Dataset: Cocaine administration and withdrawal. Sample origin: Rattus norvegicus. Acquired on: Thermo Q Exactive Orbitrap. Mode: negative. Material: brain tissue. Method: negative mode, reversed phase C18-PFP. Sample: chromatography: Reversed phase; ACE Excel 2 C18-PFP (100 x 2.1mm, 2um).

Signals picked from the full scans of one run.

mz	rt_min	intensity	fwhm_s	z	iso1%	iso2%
349.1	2.20	1.3e4	3	-	-	-
610.2	2.20	8.0e3	3	-	-	-
528.3	2.20	7.7e3	3	-	-	-
754.0	2.20	7.6e3	3	-	-	-
770.2	2.20	7.4e3	3	-	-	-
481.3	2.20	6.9e3	3	-	-	-
894.6	2.20	6.8e3	2	-	-	-
429.2	2.21	6.2e4	3	1	32	-
839.2	2.21	5.6e4	1	1	54	19
859.2	2.21	2.9e4	2	1	80	-
178.1	2.21	2.5e4	3	1	18	-
301.1	2.21	1.7e4	2	-	-	-
249.0	2.21	1.6e4	2	-	-	-
724.1	2.21	1.6e4	2	1	38	-
172.1	2.21	1.5e4	2	-	-	-
876.2	2.21	1.0e4	3	-	-	-
667.2	2.21	1.0e4	3	-	-	-
795.2	2.21	9.9e3	2	-	-	-
281.3	2.21	9.0e3	2	-	-	-
298.2	2.21	8.8e3	4	-	-	-
796.5	2.21	8.3e3	3	-	-	-
601.1	2.21	8.1e3	2	-	-	-
359.2	2.21	8.0e3	5	-	-	-
653.3	2.21	8.0e3	3	-	-	-
505.1	2.21	7.8e3	3	-	-	-
794.0	2.21	7.6e3	2	-	-	-
933.5	2.21	7.3e3	3	-	-	-
895.2	2.21	7.3e3	3	-	-	-
997.8	2.21	6.8e3	4	-	-	-
720.2	2.21	6.8e3	9	-	-	-
312.2	2.21	6.5e3	4	-	-	-
420.2	2.21	3.9e4	2	1	28	-
258.1	2.21	3.0e4	2	1	27	-
445.1	2.21	2.7e4	2	1	38	-
458.1	2.21	2.4e4	3	1	32	24
260.1	2.21	1.8e4	2	1	30	14
330.2	2.21	1.4e4	2	1	36	-
926.4	2.21	1.2e4	2	1	56	-
527.0	2.21	9.2e3	2	-	-	-
882.2	2.21	8.1e3	4	-	-	-
